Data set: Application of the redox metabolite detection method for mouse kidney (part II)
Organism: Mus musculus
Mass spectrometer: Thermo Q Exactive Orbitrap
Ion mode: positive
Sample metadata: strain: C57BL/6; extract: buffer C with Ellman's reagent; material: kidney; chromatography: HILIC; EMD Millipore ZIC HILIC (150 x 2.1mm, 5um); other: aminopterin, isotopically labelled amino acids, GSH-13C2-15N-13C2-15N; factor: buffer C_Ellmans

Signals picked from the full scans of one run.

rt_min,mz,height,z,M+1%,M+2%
20.63,714.612,1.5e5,1,55,91
20.63,814.569,1.5e5,1,49,-
20.63,798.594,1.5e5,-,-,-
20.63,876.570,1.2e5,-,-,-
20.63,454.697,1.2e5,-,-,-
20.63,590.611,1.1e5,-,-,-
20.63,696.633,1.1e5,1,56,-
20.63,878.569,9.3e4,-,-,-
20.63,852.525,9.0e4,-,-,-
20.63,914.526,8.3e4,-,-,-
20.63,727.633,8.2e4,-,-,-
20.66,438.788,3.3e5,-,-,-
20.66,538.744,2.2e5,-,-,-
20.66,516.698,1.6e5,-,-,-
20.66,440.786,1.1e5,-,-,-
20.66,746.612,1.1e5,1,51,-
20.66,680.656,1.1e5,-,-,-
20.66,738.656,9.7e4,-,-,-
20.66,916.524,9.3e4,-,-,-
20.66,595.678,8.9e4,-,-,-
20.66,540.743,8.6e4,-,-,-
20.66,726.634,8.2e4,-,-,-
20.68,776.612,2.4e5,1,30,69
20.73,637.669,8.3e4,-,-,-
20.76,176.869,1.1e5,-,-,-
20.86,736.594,1.0e5,-,-,-
